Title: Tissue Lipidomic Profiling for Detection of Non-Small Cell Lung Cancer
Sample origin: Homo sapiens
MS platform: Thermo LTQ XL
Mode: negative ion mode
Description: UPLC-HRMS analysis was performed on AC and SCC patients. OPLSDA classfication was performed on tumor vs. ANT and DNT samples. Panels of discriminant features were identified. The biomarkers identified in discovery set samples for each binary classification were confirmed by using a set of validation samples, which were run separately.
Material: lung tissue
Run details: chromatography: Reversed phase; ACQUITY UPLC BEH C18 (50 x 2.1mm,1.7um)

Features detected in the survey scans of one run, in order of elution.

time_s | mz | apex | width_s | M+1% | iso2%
183 | 495.3141 | 9.0e4 | 9 | - | -
183 | 836.5093 | 8.8e4 | 9 | - | -
183 | 495.3017 | 8.1e4 | 7 | - | -
183 | 801.4891 | 7.7e4 | 12 | - | -
183 | 823.5309 | 7.7e4 | 21 | - | -
183 | 728.4860 | 7.6e4 | 16 | - | -
183 | 854.5182 | 7.5e4 | 12 | - | -
183 | 116.9193 | 6.5e4 | 16 | - | -
183 | 158.0345 | 6.3e4 | 105 | - | -
183 | 245.1023 | 6.2e4 | 18 | - | -
183 | 653.2997 | 6.2e4 | 14 | - | -
183 | 139.0134 | 5.4e4 | 50 | - | -
183 | 311.2010 | 5.3e4 | 14 | - | -
183 | 667.0610 | 5.2e4 | 8 | - | -
183 | 117.0177 | 4.8e4 | 32 | - | -
183 | 196.0096 | 4.7e4 | 7 | - | -
183 | 808.4754 | 4.7e4 | 15 | - | -
183 | 870.5479 | 4.4e4 | 46 | - | -
183 | 723.4602 | 4.4e4 | 9 | - | -
183 | 154.0131 | 4.1e4 | 60 | - | -
183 | 210.8475 | 3.9e4 | 8 | - | -
183 | 209.0655 | 3.5e4 | 48 | - | -
183 | 140.0338 | 3.2e4 | 9 | - | -
185 | 828.5027 | 3.7e5 | 13 | 45 | -
185 | 115.9191 | 3.6e5 | 19 | - | -
185 | 785.4963 | 2.7e5 | 12 | - | -
185 | 461.1434 | 2.5e5 | 8 | 18 | 46
185 | 146.0444 | 1.9e5 | 14 | - | -
185 | 181.0704 | 1.8e5 | 14 | - | -
185 | 458.1440 | 1.7e5 | 9 | - | -
185 | 217.0474 | 1.6e5 | 14 | - | -
185 | 455.1447 | 1.5e5 | 10 | - | -
185 | 116.9269 | 1.0e5 | 16 | - | -
185 | 739.4539 | 9.9e4 | 13 | 41 | -
185 | 457.1430 | 9.0e4 | 9 | - | -
185 | 916.5985 | 8.3e4 | 14 | - | -
185 | 339.1993 | 8.0e4 | 9 | - | -
185 | 159.9742 | 6.5e4 | 21 | - | -
185 | 694.3573 | 6.0e4 | 13 | - | -
185 | 573.4513 | 5.3e4 | 12 | - | -
185 | 500.2773 | 5.3e4 | 21 | - | -
185 | 229.0245 | 5.3e4 | 55 | - | -
185 | 297.2427 | 4.7e4 | 39 | - | -
185 | 447.0630 | 4.1e4 | 18 | - | -
185 | 824.5075 | 4.1e4 | 7 | - | -
185 | 166.0244 | 4.0e4 | 43 | - | -
185 | 112.0024 | 3.9e4 | 46 | - | -
185 | 120.0187 | 3.6e4 | 138 | - | -
185 | 273.0375 | 3.4e4 | 9 | - | -
185 | 696.4598 | 3.1e4 | 12 | - | -
185 | 132.9219 | 3.0e4 | 15 | - | -
185 | 227.1279 | 2.9e4 | 7 | - | -
186 | 139.0055 | 5.6e5 | 12 | - | -
186 | 778.5016 | 5.2e5 | 14 | 53 | -
186 | 135.0298 | 4.0e5 | 110 | - | -
186 | 505.3319 | 2.3e5 | 14 | 43 | -
186 | 283.2635 | 2.1e5 | 13 | - | -
186 | 761.4968 | 1.7e5 | 14 | - | -
186 | 124.0058 | 1.5e5 | 9 | - | -
186 | 811.5123 | 1.1e5 | 16 | - | -
186 | 309.1733 | 1.0e5 | 10 | - | -
186 | 775.4762 | 9.8e4 | 15 | - | -
186 | 311.1681 | 9.4e4 | 9 | - | -
186 | 165.0179 | 9.3e4 | 10 | - | -
186 | 100.9320 | 8.6e4 | 15 | - | -
186 | 501.3396 | 8.2e4 | 7 | - | -
186 | 501.3942 | 8.1e4 | 12 | - | -
186 | 827.5063 | 8.1e4 | 10 | - | -
186 | 383.3161 | 7.8e4 | 9 | - | -
186 | 473.2814 | 6.4e4 | 13 | - | -
186 | 593.4778 | 6.3e4 | 10 | - | -
186 | 127.9974 | 5.9e4 | 14 | - | -
186 | 194.0195 | 5.8e4 | 27 | - | -
186 | 595.4929 | 5.4e4 | 13 | - | -
186 | 167.0084 | 5.1e4 | 23 | - | -
186 | 809.4955 | 5.0e4 | 19 | - | -
186 | 219.0444 | 5.0e4 | 10 | - | -
186 | 321.2193 | 4.9e4 | 17 | - | -
186 | 236.0952 | 4.9e4 | 7 | - | -
186 | 137.0341 | 4.9e4 | 150 | - | -
186 | 264.0635 | 4.4e4 | 13 | - | -
186 | 204.9991 | 4.2e4 | 12 | - | -
186 | 377.0847 | 4.2e4 | 10 | - | -
186 | 784.5130 | 4.2e4 | 14 | - | -
186 | 313.2381 | 4.2e4 | 10 | - | -
186 | 308.0981 | 3.9e4 | 30 | - | -
186 | 533.2911 | 3.8e4 | 9 | - | -
186 | 868.5319 | 3.5e4 | 10 | - | -
186 | 842.4782 | 3.4e4 | 13 | - | -
187 | 158.9741 | 4.9e5 | 17 | - | -
187 | 624.4239 | 1.8e5 | 16 | 35 | -
187 | 774.5272 | 1.5e5 | 12 | 41 | -
187 | 824.5433 | 1.2e5 | 42 | 64 | -
187 | 750.4714 | 1.1e5 | 13 | 39 | -
187 | 135.9695 | 1.1e5 | 20 | - | -
187 | 459.3258 | 1.1e5 | 22 | 33 | -
187 | 757.4653 | 1.0e5 | 20 | 58 | -
187 | 236.1045 | 9.9e4 | 24 | - | -
187 | 122.0344 | 9.0e4 | 21 | - | -
187 | 654.4128 | 6.1e4 | 9 | - | -
187 | 173.0446 | 5.7e4 | 17 | - | -
187 | 252.0725 | 4.9e4 | 7 | - | -
187 | 522.3213 | 4.8e4 | 8 | - | -
187 | 139.9974 | 4.3e4 | 8 | - | -
187 | 774.4663 | 4.1e4 | 10 | - | -
187 | 872.5653 | 3.8e4 | 25 | - | -
187 | 108.0187 | 3.3e4 | 21 | - | -
188 | 605.4050 | 4.3e5 | 9 | 39 | 9
188 | 790.5260 | 1.4e5 | 32 | - | -
188 | 650.4390 | 7.1e4 | 15 | - | -
188 | 231.0865 | 5.5e4 | 24 | - | -
188 | 837.5241 | 4.9e4 | 12 | - | -
188 | 143.0698 | 4.7e4 | 102 | - | -
189 | 714.4709 | 6.5e4 | 10 | - | -
189 | 743.4821 | 4.0e4 | 16 | - | -
189 | 193.0857 | 3.9e4 | 39 | - | -
189 | 127.0133 | 3.0e4 | 8 | - | -
190 | 816.5378 | 5.0e5 | 28 | - | -
190 | 677.4331 | 8.0e4 | 8 | 53 | -
192 | 841.5417 | 1.3e5 | 19 | - | -
192 | 113.9873 | 1.1e5 | 67 | - | -
192 | 444.3600 | 8.3e4 | 9 | - | -
192 | 599.3192 | 4.6e4 | 12 | - | -
192 | 812.5435 | 4.3e4 | 6 | - | -
192 | 127.0020 | 4.0e4 | 16 | - | -
192 | 162.0295 | 3.7e4 | 27 | - | -
192 | 187.0606 | 2.8e4 | 6 | - | -
193 | 862.5793 | 3.5e5 | 22 | - | -
193 | 573.3187 | 8.5e4 | 32 | - | -
193 | 715.1248 | 8.1e4 | 11 | 61 | 38
193 | 590.4449 | 7.8e4 | 9 | - | -
193 | 791.5276 | 5.7e4 | 24 | - | -
193 | 228.0153 | 5.1e4 | 36 | - | -
193 | 740.4868 | 4.4e4 | 20 | - | -
193 | 303.2322 | 3.3e4 | 21 | - | -
193 | 186.0296 | 3.2e4 | 15 | - | -
193 | 230.0309 | 3.2e4 | 83 | - | -
193 | 736.4915 | 3.1e4 | 16 | - | -
193 | 157.0856 | 3.0e4 | 8 | - | -
193 | 127.9723 | 2.9e4 | 14 | - | -
194 | 781.5207 | 3.2e5 | 57 | - | -
194 | 583.3761 | 2.2e5 | 8 | 34 | 24
195 | 741.4696 | 1.8e5 | 16 | 46 | -
195 | 746.4967 | 1.6e5 | 15 | 48 | -
195 | 126.0010 | 1.4e5 | 30 | - | -
195 | 163.0247 | 5.2e4 | 22 | - | -
195 | 377.0854 | 3.5e4 | 39 | - | -
195 | 772.3730 | 3.3e4 | 15 | - | -
195 | 147.0185 | 3.3e4 | 54 | - | -
195 | 661.3922 | 2.9e4 | 12 | - | -
196 | 536.3710 | 4.1e5 | 14 | 33 | 8
196 | 863.5835 | 1.7e5 | 34 | 33 | -
196 | 593.4049 | 1.5e5 | 13 | 42 | -
196 | 211.0352 | 1.4e5 | 67 | - | -
196 | 562.3863 | 8.1e4 | 15 | 46 | -
196 | 866.5539 | 7.2e4 | 27 | 83 | -
196 | 1174.9082 | 5.9e4 | 9 | - | -
196 | 853.4899 | 5.6e4 | 19 | - | -
196 | 887.6482 | 5.3e4 | 32 | - | -
196 | 172.0503 | 4.1e4 | 53 | - | -
196 | 574.3220 | 3.5e4 | 9 | - | -
196 | 210.8475 | 3.3e4 | 18 | - | -
196 | 491.3400 | 3.3e4 | 8 | - | -
196 | 149.9818 | 3.0e4 | 48 | - | -
197 | 835.4814 | 7.3e4 | 19 | - | -
197 | 295.0638 | 6.9e4 | 21 | - | -
197 | 112.9801 | 5.0e4 | 28 | - | -
197 | 123.0184 | 3.8e4 | 81 | - | -
197 | 144.0651 | 3.6e4 | 47 | - | -
197 | 844.5326 | 3.6e4 | 29 | - | -
197 | 373.0444 | 2.9e4 | 11 | - | -
197 | 171.0298 | 2.9e4 | 40 | - | -
199 | 885.6320 | 6.9e4 | 11 | - | -
199 | 145.0141 | 3.1e4 | 16 | - | -
200 | 154.9723 | 5.6e4 | 29 | - | -
200 | 447.0631 | 4.5e4 | 28 | - | -
200 | 395.2428 | 4.4e4 | 8 | - | -
200 | 1190.8979 | 3.9e4 | 6 | - | -
200 | 729.4887 | 3.8e4 | 8 | - | -
200 | 888.6509 | 3.2e4 | 5 | - | -
200 | 903.5788 | 2.9e4 | 11 | - | -
201 | 757.5203 | 1.6e5 | 26 | - | -
202 | 407.1678 | 6.8e4 | 41 | - | -
202 | 152.9767 | 4.6e4 | 32 | - | -
202 | 837.4951 | 3.8e4 | 13 | - | -
202 | 849.5112 | 3.5e4 | 12 | - | -
202 | 209.0655 | 3.1e4 | 27 | - | -
203 | 248.9596 | 4.6e5 | 34 | - | -
203 | 844.5688 | 4.2e5 | 25 | 56 | -
203 | 772.5120 | 3.5e5 | 21 | 46 | -
203 | 769.4886 | 1.9e5 | 29 | - | -
203 | 225.0118 | 1.2e5 | 79 | - | -
203 | 609.3609 | 8.1e4 | 18 | - | -
203 | 900.5620 | 4.2e4 | 18 | - | -
203 | 239.0274 | 4.1e4 | 39 | - | -
203 | 184.0251 | 3.6e4 | 21 | - | -
203 | 517.2649 | 3.6e4 | 11 | - | -
203 | 117.0541 | 3.1e4 | 44 | - | -
203 | 884.5255 | 2.9e4 | 9 | - | -
204 | 817.5414 | 2.4e5 | 27 | - | -
204 | 884.5644 | 1.2e5 | 25 | 50 | -
204 | 893.5379 | 9.0e4 | 20 | 59 | -
204 | 376.0851 | 7.2e4 | 25 | - | -
204 | 195.0238 | 6.9e4 | 30 | - | -
204 | 226.9774 | 4.4e4 | 40 | - | -
206 | 691.5023 | 2.5e5 | 11 | 45 | 12
206 | 877.5421 | 7.2e4 | 16 | - | -
206 | 546.3526 | 7.1e4 | 15 | - | -
206 | 903.5016 | 4.3e4 | 5 | - | -
206 | 626.5105 | 3.6e4 | 6 | - | -
206 | 162.8920 | 3.5e4 | 19 | - | -
206 | 872.5638 | 3.2e4 | 29 | - | -
207 | 432.3599 | 4.4e5 | 16 | 28 | 6
207 | 875.5262 | 8.2e4 | 23 | 51 | -
207 | 107.0234 | 7.7e4 | 140 | - | -
207 | 887.5839 | 7.2e4 | 36 | - | -
207 | 479.3554 | 6.0e4 | 13 | - | -
207 | 566.4026 | 5.7e4 | 7 | - | -
207 | 222.8967 | 4.0e4 | 40 | - | -
207 | 325.2166 | 3.1e4 | 25 | - | -
207 | 176.8575 | 3.0e4 | 26 | - | -
208 | 917.5381 | 2.7e5 | 21 | 53 | 17
208 | 802.5225 | 1.2e5 | 25 | 46 | -
208 | 770.5328 | 6.7e4 | 7 | 57 | -
208 | 623.4149 | 4.2e4 | 8 | - | -
209 | 899.5290 | 1.8e5 | 22 | 44 | -
209 | 197.9620 | 7.0e4 | 39 | - | -
209 | 677.5078 | 3.4e4 | 6 | - | -
210 | 474.3611 | 4.6e5 | 9 | 27 | -
210 | 842.5538 | 4.4e5 | 37 | 47 | -
210 | 756.5165 | 3.3e5 | 28 | - | -
210 | 901.5416 | 1.8e5 | 22 | 51 | -
210 | 800.5071 | 1.0e5 | 13 | 46 | -
210 | 760.4906 | 9.7e4 | 12 | - | -
210 | 1139.6681 | 3.0e4 | 8 | - | -
210 | 848.5643 | 2.9e4 | 8 | - | -
211 | 717.5177 | 5.0e5 | 13 | 46 | 8
211 | 169.0503 | 4.2e4 | 50 | - | -
213 | 608.3924 | 2.2e5 | 15 | 35 | -
213 | 592.4181 | 2.8e4 | 5 | - | -
214 | 610.4444 | 1.4e5 | 14 | 30 | -
214 | 694.4655 | 1.0e5 | 12 | 50 | -
214 | 824.5071 | 6.3e4 | 13 | - | -
214 | 802.5592 | 6.2e4 | 13 | 46 | -
214 | 873.5111 | 4.2e4 | 13 | - | -
215 | 636.4601 | 1.9e5 | 13 | 39 | -
215 | 730.5016 | 1.1e5 | 25 | 48 | -
215 | 879.5018 | 1.1e5 | 36 | - | -
215 | 826.5224 | 1.1e5 | 22 | 32 | -
215 | 755.0955 | 4.9e4 | 9 | 62 | -
215 | 850.5217 | 4.6e4 | 52 | 58 | -
215 | 796.5485 | 3.4e4 | 8 | - | -
215 | 127.9973 | 2.9e4 | 7 | - | -
215 | 1165.6827 | 2.8e4 | 7 | - | -
216 | 715.4539 | 5.4e4 | 41 | - | -
216 | 173.1170 | 3.1e4 | 28 | - | -
217 | 546.3916 | 2.1e5 | 14 | 40 | -
217 | 520.3758 | 1.7e5 | 13 | 30 | -
217 | 720.4815 | 5.2e4 | 18 | - | -
217 | 897.5124 | 4.3e4 | 7 | - | -
217 | 186.1122 | 3.2e4 | 87 | - | -
218 | 595.3972 | 6.3e4 | 9 | - | -
218 | 145.0392 | 3.0e4 | 9 | - | -
220 | 828.5735 | 7.0e4 | 15 | - | -
220 | 888.5950 | 6.3e4 | 22 | 61 | -
220 | 821.5082 | 6.1e4 | 15 | - | -
220 | 885.4897 | 5.5e4 | 12 | 61 | -
220 | 741.5235 | 5.1e4 | 21 | - | -
220 | 627.4028 | 3.6e4 | 8 | - | -
220 | 853.5774 | 3.4e4 | 8 | - | -
221 | 717.4703 | 1.8e5 | 20 | - | -
221 | 637.4309 | 1.3e5 | 9 | 52 | -
221 | 1123.6728 | 1.0e5 | 12 | 65 | -
221 | 662.4762 | 5.6e4 | 12 | - | -
221 | 853.4882 | 3.0e4 | 8 | - | -
222 | 738.5065 | 5.6e5 | 12 | 44 | -
222 | 736.4905 | 3.3e5 | 9 | 48 | -
222 | 705.4185 | 8.1e4 | 8 | - | -
222 | 712.4909 | 4.1e4 | 8 | - | -
222 | 809.5514 | 4.0e4 | 15 | - | -
223 | 836.5644 | 1.3e5 | 21 | 58 | -
223 | 929.5176 | 1.2e5 | 9 | - | -
223 | 572.4074 | 4.8e4 | 8 | - | -
223 | 828.5376 | 4.5e4 | 50 | - | -
223 | 872.5991 | 3.7e4 | 9 | - | -
223 | 852.5372 | 3.5e4 | 53 | - | -
223 | 550.3865 | 3.0e4 | 8 | - | -
223 | 556.4571 | 2.9e4 | 5 | - | -
224 | 762.5068 | 3.9e5 | 13 | 47 | -
224 | 355.3210 | 2.3e5 | 8 | 22 | -
224 | 714.5069 | 4.7e4 | 18 | - | -
224 | 779.5539 | 4.3e4 | 9 | - | -
224 | 149.0453 | 3.3e4 | 13 | - | -
224 | 931.5193 | 3.2e4 | 12 | - | -
226 | 764.5223 | 4.2e5 | 46 | 51 | -
226 | 381.3365 | 2.6e5 | 8 | 28 | -
226 | 923.5035 | 7.3e4 | 11 | 57 | -
226 | 590.4449 | 4.5e4 | 12 | - | -
226 | 140.0239 | 2.9e4 | 55 | - | -
227 | 753.4548 | 2.0e5 | 11 | 49 | -
227 | 820.5685 | 1.5e5 | 11 | 52 | 17
227 | 1149.6887 | 9.1e4 | 14 | 73 | 36
227 | 604.4604 | 7.5e4 | 19 | 42 | -
227 | 735.5043 | 5.7e4 | 22 | - | -
227 | 383.3159 | 3.4e4 | 43 | - | -
227 | 373.0444 | 3.3e4 | 8 | - | -
228 | 854.4959 | 1.7e5 | 8 | - | -
228 | 430.3440 | 1.7e5 | 7 | 29 | -
228 | 740.5191 | 1.1e5 | 21 | - | -
228 | 157.0140 | 4.7e4 | 90 | - | -
228 | 750.4804 | 3.7e4 | 12 | - | -
228 | 183.0654 | 3.3e4 | 13 | - | -
229 | 867.5167 | 5.4e5 | 13 | 54 | -
229 | 873.1583 | 1.3e5 | 7 | 74 | 65
229 | 795.1646 | 8.5e4 | 8 | 44 | -
229 | 793.1665 | 6.9e4 | 11 | - | -
229 | 861.4878 | 6.8e4 | 13 | 45 | -
229 | 794.1671 | 5.9e4 | 6 | - | -
230 | 149.0080 | 3.2e5 | 9 | - | -
230 | 313.0777 | 2.8e5 | 9 | - | -
230 | 240.0575 | 1.8e5 | 11 | - | -
230 | 241.0556 | 1.5e5 | 9 | - | -
230 | 224.0268 | 1.3e5 | 11 | - | -
230 | 166.0391 | 1.1e5 | 11 | - | -
230 | 387.0964 | 1.0e5 | 9 | - | -
230 | 805.4991 | 7.2e4 | 8 | - | -
230 | 314.0771 | 6.1e4 | 13 | - | -
230 | 148.0501 | 4.9e4 | 74 | - | -
230 | 852.5750 | 4.7e4 | 20 | - | -
230 | 136.0500 | 4.4e4 | 23 | - | -
230 | 315.0747 | 4.3e4 | 6 | - | -
230 | 132.0551 | 3.6e4 | 77 | - | -
230 | 209.0655 | 3.6e4 | 36 | - | -
230 | 727.4906 | 3.0e4 | 8 | - | -
231 | 225.0240 | 9.3e4 | 12 | - | -
231 | 174.8596 | 7.7e4 | 35 | - | -
231 | 212.8484 | 7.0e4 | 32 | - | -
231 | 880.5043 | 5.1e4 | 40 | - | -
231 | 493.3710 | 4.6e4 | 14 | - | -
231 | 154.0607 | 3.3e4 | 12 | - | -
233 | 862.5799 | 4.5e5 | 21 | 54 | 17
233 | 136.9977 | 2.7e5 | 34 | - | -
233 | 705.5176 | 2.7e5 | 10 | 36 | -
233 | 209.8486 | 5.6e4 | 34 | - | -
233 | 206.8496 | 5.3e4 | 46 | - | -
233 | 725.4753 | 4.6e4 | 21 | - | -
233 | 174.8276 | 4.0e4 | 12 | - | -
233 | 159.9742 | 2.9e4 | 19 | - | -
234 | 133.9980 | 5.8e5 | 67 | - | -
234 | 134.8931 | 2.0e5 | 20 | - | -
234 | 776.4968 | 1.8e5 | 10 | 36 | -
234 | 297.0462 | 6.3e4 | 16 | - | -
234 | 176.8576 | 6.1e4 | 25 | - | -
234 | 155.0347 | 4.4e4 | 46 | - | -
234 | 667.0608 | 4.3e4 | 62 | - | -
234 | 181.0504 | 3.5e4 | 43 | - | -
234 | 215.1278 | 3.2e4 | 25 | - | -
234 | 214.8453 | 3.2e4 | 26 | - | -
234 | 100.9319 | 3.1e4 | 18 | - | -
234 | 555.4407 | 3.1e4 | 27 | - | -
234 | 170.0094 | 3.1e4 | 38 | - | -
234 | 894.5853 | 2.8e4 | 11 | - | -
235 | 655.4207 | 9.5e4 | 8 | - | -
235 | 178.8576 | 9.2e4 | 15 | - | -
235 | 808.5480 | 8.6e4 | 60 | - | -
235 | 136.8900 | 6.5e4 | 20 | - | -
235 | 829.4849 | 6.2e4 | 10 | - | -
235 | 269.2116 | 5.3e4 | 145 | - | -
235 | 947.3819 | 5.2e4 | 18 | - | -
235 | 791.5402 | 4.4e4 | 25 | - | -
235 | 231.0149 | 4.0e4 | 87 | - | -
235 | 872.5968 | 3.8e4 | 38 | - | -
235 | 127.9722 | 3.7e4 | 28 | - | -
235 | 732.5164 | 3.5e4 | 5 | - | -
235 | 180.8544 | 3.3e4 | 27 | - | -
235 | 127.0133 | 3.1e4 | 37 | - | -
235 | 113.0591 | 3.1e4 | 12 | - | -
235 | 179.8555 | 2.9e4 | 13 | - | -
235 | 156.0552 | 2.9e4 | 13 | - | -
235 | 381.2790 | 2.8e4 | 22 | - | -
236 | 837.4884 | 1.5e5 | 19 | 47 | -
236 | 180.8581 | 1.3e5 | 26 | - | -
236 | 177.8586 | 9.2e4 | 28 | - | -
236 | 869.4270 | 7.7e4 | 14 | 55 | -
236 | 769.4278 | 5.7e4 | 20 | - | -
236 | 182.8602 | 5.3e4 | 20 | - | -
236 | 532.9241 | 4.5e4 | 97 | - | -
236 | 208.8474 | 4.4e4 | 33 | - | -
236 | 214.8503 | 4.2e4 | 19 | - | -
236 | 681.3785 | 4.1e4 | 9 | - | -
236 | 122.0061 | 3.7e4 | 42 | - | -
236 | 808.4899 | 3.5e4 | 7 | - | -
236 | 500.2768 | 3.3e4 | 22 | - | -
236 | 192.3768 | 3.2e4 | 15 | - | -
237 | 846.5846 | 3.2e5 | 23 | 56 | -
237 | 858.5487 | 1.3e5 | 11 | 60 | -
237 | 872.5432 | 1.2e5 | 12 | 55 | -
237 | 118.0394 | 3.9e4 | 84 | - | -
238 | 905.5168 | 5.6e5 | 13 | 62 | -
238 | 665.4389 | 7.3e4 | 8 | 47 | -
